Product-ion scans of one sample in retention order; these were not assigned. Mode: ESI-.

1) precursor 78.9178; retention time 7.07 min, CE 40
78.896 / 1 | 78.918 / 100 | 78.939 / 1

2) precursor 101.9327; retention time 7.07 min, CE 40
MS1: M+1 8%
61.086 / 4 | 74.961 / 6 | 101.934 / 100

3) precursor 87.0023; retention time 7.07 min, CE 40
68.345 / 2 | 87.002 / 100

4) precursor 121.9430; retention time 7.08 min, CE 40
61.987 / 100 | 63.991 / 2 | 121.942 / 5

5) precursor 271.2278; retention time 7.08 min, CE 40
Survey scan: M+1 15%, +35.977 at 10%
92.927 / 22 | 94.924 / 60 | 96.921 / 15 | 128.067 / 3 | 152.883 / 10 | 154.879 / 8 | 212.839 / 4 | 214.275 / 4 | 225.221 / 58 | 226.226 / 10 | 271.228 / 100

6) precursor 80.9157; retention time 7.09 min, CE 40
80.916 / 100 | 80.937 / 1

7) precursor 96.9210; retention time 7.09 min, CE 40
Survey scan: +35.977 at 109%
57.157 / 6 | 78.958 / 17 | 96.921 / 100

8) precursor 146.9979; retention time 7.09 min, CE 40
61.987 / 100

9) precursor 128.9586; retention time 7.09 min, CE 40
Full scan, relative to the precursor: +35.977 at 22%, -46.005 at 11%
61.987 / 100 | 66.794 / 3 | 74.708 / 3 | 98.939 / 4 | 112.685 / 3 | 113.925 / 34

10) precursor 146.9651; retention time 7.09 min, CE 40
61.987 / 100

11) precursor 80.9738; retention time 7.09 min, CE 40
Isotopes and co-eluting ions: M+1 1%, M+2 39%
80.894 / 1 | 80.916 / 100 | 80.939 / 1

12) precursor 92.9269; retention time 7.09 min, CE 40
92.927 / 100

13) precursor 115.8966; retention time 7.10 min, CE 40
99.925 / 100 | 100.925 / 11

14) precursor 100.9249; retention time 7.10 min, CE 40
56.942 / 61 | 83.930 / 100

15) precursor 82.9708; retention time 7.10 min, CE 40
71.638 / 100

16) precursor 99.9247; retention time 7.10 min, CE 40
83.931 / 1 | 99.925 / 100

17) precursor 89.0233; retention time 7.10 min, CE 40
80.134 / 3 | 89.023 / 100

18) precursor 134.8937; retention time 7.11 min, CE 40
61.987 / 1 | 99.925 / 4 | 134.894 / 100

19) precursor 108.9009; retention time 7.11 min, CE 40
56.405 / 16 | 57.095 / 16 | 69.842 / 17 | 73.479 / 19 | 84.178 / 19 | 90.798 / 18 | 108.901 / 100

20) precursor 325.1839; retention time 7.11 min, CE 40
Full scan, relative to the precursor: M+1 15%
61.987 / 16 | 92.927 / 26 | 94.924 / 4 | 119.946 / 16 | 121.943 / 4 | 146.966 / 4 | 183.012 / 39 | 184.018 / 6 | 215.769 / 5 | 303.072 / 5 | 325.184 / 100

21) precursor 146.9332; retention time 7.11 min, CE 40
61.987 / 100

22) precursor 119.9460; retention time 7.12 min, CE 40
61.987 / 100 | 119.945 / 3

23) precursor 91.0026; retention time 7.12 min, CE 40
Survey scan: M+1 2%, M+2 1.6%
60.321 / 100

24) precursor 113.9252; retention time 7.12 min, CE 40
97.930 / 11 | 99.925 / 100 | 113.925 / 36

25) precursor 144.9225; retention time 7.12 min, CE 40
61.987 / 100

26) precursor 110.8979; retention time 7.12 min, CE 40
67.813 / 13 | 68.994 / 50 | 110.898 / 100

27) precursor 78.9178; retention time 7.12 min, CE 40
78.896 / 1 | 78.918 / 100 | 78.940 / 1

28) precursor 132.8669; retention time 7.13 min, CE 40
99.925 / 23 | 100.933 / 16 | 101.932 / 2 | 115.920 / 100 | 116.920 / 15 | 117.918 / 2 | 132.867 / 29

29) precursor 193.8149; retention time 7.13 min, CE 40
158.846 / 11 | 160.841 / 100 | 193.815 / 4

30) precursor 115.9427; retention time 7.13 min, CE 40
99.925 / 100 | 100.925 / 11

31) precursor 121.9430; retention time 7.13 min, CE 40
61.987 / 100 | 63.991 / 3 | 121.943 / 4

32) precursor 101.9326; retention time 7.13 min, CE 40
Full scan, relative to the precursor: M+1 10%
74.960 / 9 | 99.925 / 7 | 101.934 / 100

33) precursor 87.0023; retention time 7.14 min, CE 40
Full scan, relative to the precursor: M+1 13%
66.705 / 2 | 87.002 / 100

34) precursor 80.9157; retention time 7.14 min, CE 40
80.916 / 100 | 80.938 / 1

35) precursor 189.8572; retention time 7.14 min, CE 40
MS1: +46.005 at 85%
61.987 / 25 | 115.919 / 5 | 132.923 / 4 | 143.865 / 100 | 145.863 / 18 | 161.875 / 13 | 189.857 / 9

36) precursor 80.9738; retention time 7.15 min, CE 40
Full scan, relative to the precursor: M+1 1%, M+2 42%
80.916 / 100 | 80.938 / 1

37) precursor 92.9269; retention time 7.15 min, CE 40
79.957 / 1 | 92.927 / 100

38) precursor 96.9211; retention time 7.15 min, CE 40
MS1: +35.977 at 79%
78.958 / 17 | 82.921 / 5 | 96.921 / 100

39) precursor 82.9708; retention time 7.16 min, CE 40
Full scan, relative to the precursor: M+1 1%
51.379 / 93 | 51.586 / 100 | 52.459 / 78 | 58.947 / 77

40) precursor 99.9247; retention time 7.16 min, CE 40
80.063 / 1 | 83.930 / 1 | 99.925 / 100

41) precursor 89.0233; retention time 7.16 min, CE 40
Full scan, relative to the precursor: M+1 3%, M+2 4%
53.747 / 2 | 57.480 / 2 | 71.013 / 3 | 76.673 / 2 | 80.550 / 2 | 89.023 / 100

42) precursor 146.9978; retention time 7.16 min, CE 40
61.987 / 100

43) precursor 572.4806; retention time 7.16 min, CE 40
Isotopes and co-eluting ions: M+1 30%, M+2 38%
61.987 / 98 | 92.927 / 76 | 119.946 / 100 | 121.943 / 34 | 146.966 / 57 | 155.883 / 26 | 179.984 / 24 | 251.964 / 25

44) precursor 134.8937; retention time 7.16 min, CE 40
61.987 / 1 | 99.925 / 4 | 134.894 / 100

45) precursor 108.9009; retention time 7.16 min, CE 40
80.381 / 15 | 91.862 / 16 | 92.501 / 16 | 108.901 / 100

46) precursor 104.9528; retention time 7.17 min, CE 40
59.452 / 94 | 78.573 / 100 | 80.074 / 93

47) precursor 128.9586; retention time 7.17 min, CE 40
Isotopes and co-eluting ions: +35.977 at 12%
61.987 / 100 | 113.926 / 24 | 117.269 / 2 | 120.259 / 3

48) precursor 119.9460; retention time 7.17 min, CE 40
61.987 / 100 | 119.946 / 3

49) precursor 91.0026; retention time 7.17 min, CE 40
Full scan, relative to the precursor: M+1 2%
53.457 / 100

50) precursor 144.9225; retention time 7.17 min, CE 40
61.987 / 100 | 100.933 / 2

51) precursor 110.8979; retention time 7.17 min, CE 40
68.995 / 50 | 85.977 / 14 | 110.898 / 100

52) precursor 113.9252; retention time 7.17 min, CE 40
97.930 / 10 | 99.925 / 100 | 99.948 / 2 | 113.925 / 36

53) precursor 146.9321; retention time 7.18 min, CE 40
61.987 / 100

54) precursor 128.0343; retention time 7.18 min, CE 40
61.987 / 100 | 87.153 / 4 | 128.034 / 28

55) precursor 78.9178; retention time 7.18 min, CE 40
78.896 / 1 | 78.918 / 100

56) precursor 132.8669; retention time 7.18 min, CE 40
99.925 / 22 | 100.933 / 18 | 101.933 / 2 | 115.920 / 100 | 116.920 / 15 | 117.919 / 3 | 132.867 / 34

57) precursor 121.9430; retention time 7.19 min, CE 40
61.987 / 100 | 63.992 / 3 | 121.943 / 4

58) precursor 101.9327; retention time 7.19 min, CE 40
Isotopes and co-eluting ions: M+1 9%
61.987 / 4 | 74.961 / 10 | 99.925 / 4 | 101.934 / 100

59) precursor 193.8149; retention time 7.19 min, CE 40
158.846 / 10 | 160.841 / 100 | 193.815 / 4

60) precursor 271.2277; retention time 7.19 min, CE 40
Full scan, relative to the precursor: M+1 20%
61.987 / 7 | 92.927 / 39 | 94.924 / 86 | 96.921 / 24 | 152.884 / 18 | 154.881 / 13 | 210.843 / 4 | 212.839 / 6 | 214.228 / 8 | 225.222 / 47 | 226.226 / 6 | 271.228 / 100

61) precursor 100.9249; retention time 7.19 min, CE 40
59.059 / 58 | 80.065 / 65 | 83.930 / 100

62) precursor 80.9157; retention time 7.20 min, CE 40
80.894 / 1 | 80.916 / 100 | 80.938 / 1

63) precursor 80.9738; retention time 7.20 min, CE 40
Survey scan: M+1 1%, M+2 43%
80.916 / 100 | 80.937 / 1

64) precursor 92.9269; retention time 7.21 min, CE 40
92.927 / 100

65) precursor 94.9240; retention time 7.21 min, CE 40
78.958 / 2 | 94.924 / 100

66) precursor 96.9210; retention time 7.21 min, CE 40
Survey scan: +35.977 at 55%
78.958 / 15 | 93.861 / 5 | 96.921 / 100

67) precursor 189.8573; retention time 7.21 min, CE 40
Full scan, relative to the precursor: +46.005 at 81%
61.987 / 32 | 75.958 / 3 | 121.942 / 3 | 143.864 / 100 | 143.889 / 5 | 145.862 / 16 | 161.875 / 10 | 189.858 / 10

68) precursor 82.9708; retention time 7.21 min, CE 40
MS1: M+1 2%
70.547 / 100

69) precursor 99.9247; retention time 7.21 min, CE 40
83.930 / 1 | 99.925 / 100

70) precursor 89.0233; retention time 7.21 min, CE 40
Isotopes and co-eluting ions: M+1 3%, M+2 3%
68.255 / 3 | 70.461 / 3 | 71.013 / 4 | 87.006 / 3 | 89.023 / 100

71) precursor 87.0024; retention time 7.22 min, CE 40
87.002 / 100

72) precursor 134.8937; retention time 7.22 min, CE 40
61.987 / 2 | 78.918 / 1 | 99.925 / 4 | 134.894 / 100

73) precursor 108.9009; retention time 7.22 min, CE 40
69.940 / 9 | 108.900 / 100

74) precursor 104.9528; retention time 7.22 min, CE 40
62.938 / 90 | 65.013 / 100 | 67.917 / 80 | 70.029 / 83 | 101.905 / 84 | 102.051 / 98

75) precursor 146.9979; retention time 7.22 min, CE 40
61.987 / 100

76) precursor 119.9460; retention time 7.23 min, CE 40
61.987 / 100 | 119.946 / 3

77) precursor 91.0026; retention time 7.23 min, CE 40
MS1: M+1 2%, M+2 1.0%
61.967 / 100

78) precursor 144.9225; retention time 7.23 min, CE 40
61.987 / 100

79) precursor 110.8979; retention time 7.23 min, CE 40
68.995 / 46 | 110.898 / 100

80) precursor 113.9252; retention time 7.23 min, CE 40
97.930 / 11 | 99.925 / 100 | 113.925 / 35

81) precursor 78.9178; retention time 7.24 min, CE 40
78.897 / 1 | 78.918 / 100 | 78.939 / 1

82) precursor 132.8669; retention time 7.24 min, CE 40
99.925 / 19 | 100.933 / 18 | 115.920 / 100 | 116.920 / 15 | 117.917 / 3 | 132.867 / 34

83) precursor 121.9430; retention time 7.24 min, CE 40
61.987 / 100 | 63.991 / 3 | 121.943 / 5

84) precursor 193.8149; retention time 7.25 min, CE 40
158.846 / 10 | 160.841 / 100 | 193.815 / 4

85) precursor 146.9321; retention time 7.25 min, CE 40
61.987 / 100

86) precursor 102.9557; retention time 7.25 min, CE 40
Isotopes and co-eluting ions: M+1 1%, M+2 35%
74.961 / 100 | 102.955 / 59

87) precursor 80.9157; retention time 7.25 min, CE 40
80.916 / 100 | 80.938 / 1

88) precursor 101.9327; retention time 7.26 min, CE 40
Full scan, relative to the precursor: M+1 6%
61.987 / 9 | 70.909 / 6 | 74.961 / 13 | 101.934 / 100

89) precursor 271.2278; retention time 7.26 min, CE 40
61.988 / 6 | 92.927 / 40 | 92.940 / 5 | 94.924 / 100 | 96.921 / 26 | 119.946 / 4 | 121.942 / 3 | 150.884 / 4 | 152.883 / 19 | 154.880 / 14 | 212.839 / 11 | 225.222 / 35 | 226.224 / 7 | 271.228 / 73

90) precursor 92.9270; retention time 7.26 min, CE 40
92.900 / 1 | 92.927 / 100 | 92.947 / 2

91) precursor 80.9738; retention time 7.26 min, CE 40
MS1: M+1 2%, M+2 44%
80.894 / 1 | 80.916 / 100 | 80.939 / 1

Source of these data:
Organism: Homo sapiens
Instrument: Thermo Q Exactive HF-X Orbitrap
Genotype: ESRP1 knockdown (shRNA)
Strain: SNU-668 Erastin-resistant
Method: negative ion mode
Material: gastric cancer cells
Run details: treatment: Knockout; sample source: siESRP1_1
Data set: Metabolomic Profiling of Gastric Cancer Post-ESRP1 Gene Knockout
